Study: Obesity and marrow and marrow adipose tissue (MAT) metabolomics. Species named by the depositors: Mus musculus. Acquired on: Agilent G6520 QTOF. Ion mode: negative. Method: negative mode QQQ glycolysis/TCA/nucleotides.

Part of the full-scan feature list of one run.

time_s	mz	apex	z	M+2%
361	194.905	4.1e2	-	-
363	325.019	4.6e2	-	-
367	366.889	4.4e2	-	-
367	325.022	3.7e2	-	-
369	253.219	6.1e2	-	-
372	268.901	4.1e2	-	-
373	282.253	6.3e2	-	-
373	162.838	4.9e2	-	-
376	272.884	6.4e2	-	-
376	227.202	6.3e2	-	-
377	310.902	6.9e2	-	-
378	258.922	6.4e2	-	-
378	269.248	6.3e2	-	-
378	487.282	4.8e2	-	-
378	585.345	4.3e2	-	-
378	116.071	3.9e2	-	-
379	461.270	3.1e2	-	-
380	292.893	6.9e2	-	-
380	339.033	2.9e2	-	-
381	287.912	5.3e2	-	-
381	330.918	3.8e2	-	-
382	176.044	2.8e2	-	-
385	272.883	5.2e2	-	-
385	303.234	4.0e2	-	-
388	258.922	6.5e2	-	-
389	312.908	5.2e2	-	-
391	234.922	6.7e2	-	-
391	134.895	5.2e2	-	-
392	336.897	5.3e2	-	-
397	258.920	5.1e2	-	-
398	233.924	7.6e2	-	-
400	162.839	4.8e2	-	-
404	310.902	5.9e2	-	-
404	234.926	5.1e2	-	-
405	364.888	6.3e2	-	-
407	253.219	5.8e2	-	-
408	160.842	2.8e2	-	-
411	487.283	3.5e2	-	-
411	980.019	3.0e2	-	-
412	227.204	4.9e2	-	-
414	234.921	5.9e2	-	-
414	292.892	5.7e2	-	-
416	325.017	8.4e2	-	-
416	585.344	3.4e2	-	-
417	134.895	3.1e2	-	-
417	268.904	2.9e2	-	-
420	325.022	4.7e2	-	-
423	303.234	3.3e2	-	-
424	312.906	4.4e2	-	-
429	364.894	6.4e2	-	-
429	269.248	5.9e2	-	-
429	487.274	3.8e2	-	-
430	160.841	3.8e2	-	-
432	234.925	6.5e2	-	-
432	292.889	4.1e2	-	-
433	272.882	6.8e2	-	-
434	277.144	5.0e2	-	-
435	312.908	4.9e2	-	-
436	234.923	5.0e2	-	-
438	310.899	4.1e2	-	-
439	227.202	5.4e2	-	-
441	330.919	3.1e2	-	-
442	310.903	5.4e2	-	-
444	292.891	6.6e2	-	-
445	366.888	5.7e2	-	-
447	241.219	4.0e2	-	-
447	585.342	3.5e2	-	-
448	272.885	4.1e2	-	-
451	277.146	6.4e2	-	-
452	287.912	5.7e2	-	-
454	194.903	4.0e2	-	-
457	303.231	3.5e2	-	-
458	269.246	5.2e2	-	-
459	364.889	7.4e2	-	-
459	310.905	5.2e2	-	-
459	339.034	3.9e2	-	-
461	194.908	5.5e2	-	-
461	112.053	3.9e2	-	-
462	282.256	6.7e2	-	-
462	261.055	3.6e2	-	-
465	336.898	3.2e2	-	-
466	366.888	4.1e2	-	-
468	310.902	6.1e2	-	-
468	312.909	5.3e2	-	-
468	209.935	4.7e2	-	-
468	268.903	4.4e2	-	-
469	258.919	7.1e2	-	-
470	269.249	5.3e2	-	-
471	172.960	8.0e2	-	-
471	258.922	6.7e2	-	-
471	234.923	5.6e2	-	-
473	248.048	3.4e2	-	-
474	194.906	4.3e2	-	-
476	325.024	6.1e2	-	-
476	487.284	5.6e2	-	-
479	233.925	8.2e2	-	-
479	194.903	3.3e2	-	-
481	345.089	3.8e2	-	-
482	227.202	8.7e2	-	-
484	292.894	5.9e2	-	-
484	336.896	3.9e2	-	-
485	585.345	3.3e2	-	-
486	364.887	6.8e2	-	-
486	130.087	6.1e2	-	-
489	364.890	7.8e2	-	-
489	310.904	7.7e2	-	-
489	248.045	6.1e2	-	-
490	194.906	5.6e2	-	-
491	112.052	6.5e2	-	-
491	162.839	6.3e2	-	-
492	329.092	4.3e2	-	-
493	287.912	5.6e2	-	-
493	339.037	5.5e2	-	-
493	330.919	4.5e2	-	-
494	269.250	7.6e2	-	-
495	168.991	4.1e2	-	-
495	249.975	3.7e2	-	-
496	312.906	5.3e2	-	-
496	585.346	4.5e2	-	-
497	134.895	5.5e2	-	-
497	209.935	4.0e2	-	-
499	282.253	6.8e2	-	-
499	268.902	5.2e2	-	-
500	234.924	7.4e2	-	-
500	285.271	5.4e2	-	-
502	258.921	6.3e2	-	-
502	136.892	3.4e2	-	-
504	261.057	6.5e2	-	-
504	280.238	3.8e2	-	-
505	303.234	4.1e2	-	-
505	339.041	3.7e2	-	-
506	274.052	6.9e2	-	-
506	241.218	5.9e2	-	-
506	327.017	4.8e2	-	-
508	160.842	5.5e2	-	-
509	162.840	4.9e2	-	-
510	269.247	6.2e2	-	-
510	160.841	5.1e2	-	-
510	270.799	3.1e2	-	-
511	310.902	4.9e2	-	-
511	163.023	3.4e2	-	-
512	292.892	6.7e2	-	-
513	345.090	6.9e2	-	-
513	339.035	4.3e2	-	-
513	312.906	4.0e2	-	-
514	258.919	4.2e2	-	-
515	287.915	3.4e2	-	-
518	282.254	5.2e2	-	-
525	116.071	4.0e2	-	-
525	280.237	3.5e2	-	-
525	980.027	3.4e2	-	-
526	339.035	4.8e2	-	-
529	253.218	5.6e2	-	-
531	233.927	4.7e2	-	-
532	261.058	4.1e2	-	-
533	303.234	3.4e2	-	-
538	171.137	4.9e2	-	-
540	162.839	4.7e2	-	-
545	253.219	7.5e2	-	-
546	327.013	4.5e2	-	-
548	268.900	3.1e2	-	-
550	160.841	3.7e2	-	-
551	327.019	3.7e2	-	-
554	268.802	3.5e2	-	-
555	345.089	5.0e2	-	-
556	292.890	3.1e2	-	-
563	282.252	7.6e2	-	-
563	268.799	3.9e2	-	-
566	241.216	5.3e2	-	-
567	280.235	2.9e2	-	-
568	268.901	5.1e2	-	-
568	130.088	3.9e2	-	-
570	210.932	7.5e2	-	-
570	303.234	3.3e2	-	-
574	207.069	7.2e2	-	-
578	277.145	6.3e2	-	-
578	274.051	6.0e2	-	-
579	310.906	4.9e2	-	-
582	339.037	4.3e2	-	-
584	268.800	4.5e2	-	-
584	310.900	4.0e2	-	-
585	141.018	3.0e2	-	-
587	487.285	4.4e2	-	-
588	207.069	5.6e2	-	-
590	364.890	7.5e2	-	-
590	116.072	6.1e2	-	-
590	287.911	3.6e2	-	-
591	345.091	4.9e2	-	-
593	325.020	8.1e2	-	-
594	253.217	7.0e2	-	-
594	292.892	5.8e2	-	-
595	162.838	7.2e2	-	-
596	268.902	3.5e2	-	-
597	274.049	6.0e2	-	-
597	233.922	5.5e2	-	-
598	227.201	7.5e2	-	-
598	234.924	5.5e2	-	-
599	248.043	4.3e2	-	-
600	130.088	5.8e2	-	-
601	119.035	5.8e2	-	-
603	327.022	4.1e2	-	-
604	253.219	8.2e2	-	-
605	227.203	7.0e2	-	-
605	160.842	5.7e2	-	-
605	980.012	3.7e2	-	-
609	253.216	7.3e2	-	-
609	980.025	2.9e2	-	-
612	310.907	5.9e2	-	-
613	303.236	4.7e2	-	-
613	327.016	4.4e2	-	-
614	339.034	6.0e2	-	-
616	277.144	7.1e2	-	-
618	130.088	3.7e2	-	-
619	310.901	4.5e2	-	-
621	253.219	8.3e2	-	-
622	210.933	6.9e2	-	-
622	171.139	3.9e2	-	-
623	327.019	7.2e2	-	-
624	292.888	5.4e2	-	-
625	287.912	5.2e2	-	-
626	364.892	6.5e2	-	-
626	487.285	5.2e2	-	-
627	253.216	8.3e2	-	-
627	268.903	3.2e2	-	-
628	310.906	4.2e2	-	-
628	112.051	3.7e2	-	-
629	280.238	3.8e2	-	-
630	277.143	6.7e2	-	-
632	364.886	5.5e2	-	-
638	268.901	4.3e2	-	-
639	248.044	3.9e2	-	-
641	529.287	3.0e2	-	-
642	292.891	5.8e2	-	-
643	303.233	4.6e2	-	-
644	241.215	5.5e2	-	-
645	253.216	6.9e2	-	-
645	234.923	6.6e2	-	-
645	327.015	5.4e2	-	-
647	130.086	5.1e2	-	-
648	258.921	5.2e2	-	-
648	280.236	5.1e2	-	-
648	503.278	2.7e2	-	-
652	112.052	4.6e2	-	-
653	470.254	3.1e2	-	-
655	336.898	3.1e2	-	-
655	303.236	3.0e2	-	-
656	160.842	5.0e2	-	-
656	268.801	3.1e2	-	-
657	292.893	7.6e2	-	-
657	241.215	6.0e2	-	-
658	233.926	7.6e2	-	-
658	277.143	6.7e2	-	-
660	345.090	5.9e2	-	-
660	134.895	5.6e2	-	-
661	472.248	3.3e2	-	-
663	253.218	7.8e2	-	-
663	274.052	6.6e2	-	-
664	210.932	8.2e2	-	-
664	248.044	4.2e2	-	-
666	366.888	4.5e2	-	-
666	470.258	4.1e2	-	-
667	345.092	5.5e2	-	-
667	339.031	4.9e2	-	-
667	489.274	3.7e2	-	-
668	269.248	7.6e2	-	-
669	248.048	4.2e2	-	-
670	241.218	7.2e2	-	-
670	268.903	5.0e2	-	-
670	112.052	3.9e2	-	-
671	285.272	3.2e2	-	-
672	461.269	3.7e2	-	-
675	277.143	5.6e2	-	-
677	258.923	3.5e2	-	-
679	486.251	3.2e2	-	-
680	310.900	3.9e2	-	-
681	364.887	7.8e2	-	-
682	470.256	5.2e2	-	-
684	268.802	2.8e2	-	-
685	134.896	4.2e2	-	-
685	488.278	2.7e2	-	-
686	207.069	7.9e2	-	-
686	269.246	5.0e2	-	-
686	501.263	4.0e2	-	-
689	233.928	6.9e2	-	-
689	253.216	5.3e2	-	-
692	277.145	8.5e2	-	-
692	268.900	3.3e2	-	-
695	461.269	5.7e2	-	-
696	162.839	5.5e2	-	-
696	366.891	4.1e2	-	-
700	269.249	6.1e2	-	-
705	141.017	3.2e2	-	-
706	258.923	4.4e2	-	-
709	529.289	3.3e2	-	-
709	317.093	2.8e2	-	-
710	234.924	7.3e2	-	-
711	489.279	5.4e2	-	-
711	346.875	4.6e2	-	-
711	280.235	4.4e2	-	-
713	366.887	5.8e2	-	-
713	268.902	4.8e2	-	-
713	312.908	4.4e2	-	-
713	488.276	4.4e2	-	-
715	241.218	5.5e2	-	-
716	303.235	5.2e2	-	-
717	347.086	2.9e2	-	-
718	388.131	4.1e2	-	-
719	346.881	3.7e2	-	-
719	285.271	3.6e2	-	-
722	329.096	3.9e2	-	-
722	503.278	3.8e2	-	-
724	258.923	5.2e2	-	-
724	248.044	5.1e2	-	-
724	280.238	4.7e2	-	-
724	329.092	3.6e2	-	-
725	486.249	3.2e2	-	-
726	276.051	2.9e2	-	-
727	112.052	8.6e2	-	-
727	339.034	4.6e2	-	-
728	207.069	5.9e2	-	-
728	345.089	5.9e2	-	-
728	303.233	5.4e2	-	-
729	282.253	7.7e2	-	-
730	312.907	4.9e2	-	-
733	339.039	6.1e2	-	-
734	287.914	8.4e2	-	-
734	463.265	4.4e2	-	-
734	515.280	4.1e2	-	-
734	389.130	2.9e2	-	-
735	195.812	3.1e2	-	-
736	258.921	5.5e2	-	-
736	501.265	3.8e2	-	-
736	257.239	3.2e2	-	-
736	317.095	3.0e2	-	-
738	164.837	2.7e2	-	-
739	270.895	3.2e2	-	-
740	227.202	7.5e2	-	-
740	486.252	4.0e2	-	-
740	336.896	3.6e2	-	-
741	461.269	7.9e2	-	-
742	327.018	7.6e2	-	-
742	268.900	7.1e2	-	-
743	529.290	4.3e2	-	-
743	346.874	4.2e2	-	-
745	503.274	5.9e2	-	-
745	316.062	4.8e2	-	-
746	195.811	6.2e2	-	-
746	388.136	5.5e2	-	-
746	330.920	3.1e2	-	-
747	345.090	7.6e2	-	-
747	515.289	4.8e2	-	-
748	346.878	6.1e2	-	-
749	472.249	5.3e2	-	-
750	980.020	4.9e2	-	-
750	303.229	3.9e2	-	-
751	241.218	6.1e2	-	-
752	347.087	3.1e2	-	-
753	248.044	5.0e2	-	-
753	280.234	4.4e2	-	-
753	444.242	3.5e2	-	-
754	339.036	8.1e2	-	-
754	513.296	4.5e2	-	-
756	268.901	7.8e2	-	-
756	488.282	4.9e2	-	-
756	173.957	3.6e2	-	-
757	312.907	6.8e2	-	-
757	370.867	4.6e2	-	-
758	486.256	3.9e2	-	-
758	195.813	3.2e2	-	-
759	489.282	7.2e2	-	-
759	303.233	5.3e2	-	-
759	445.226	3.0e2	-	-
761	346.875	4.8e2	-	-
761	347.088	4.4e2	-	-
762	293.891	3.3e2	-	-
764	130.087	7.8e2	-	-
764	311.907	3.1e2	-	-
764	331.100	3.1e2	-	-
765	513.299	5.6e2	-	-
767	280.238	4.2e2	-	-
769	470.256	8.2e2	-	-
769	488.282	4.1e2	-	-
772	663.346	2.9e2	-	-
774	282.252	7.5e2	-	-
775	329.097	2.9e2	-	-
777	348.873	3.6e2	-	-
777	502.259	3.5e2	-	-
779	241.217	6.3e2	-	-
781	980.022	5.8e2	-	-
782	280.238	3.2e2	-	-
783	269.248	7.2e2	-	-
784	282.252	5.6e2	-	-
785	209.935	6.0e2	-	-
785	59.013	3.8e2	-	-
786	331.105	5.8e2	-	-
786	527.275	5.6e2	-	-
786	261.059	3.9e2	-	-
787	270.899	7.4e2	-	-
787	530.312	6.1e2	-	-
787	446.236	5.4e2	-	-
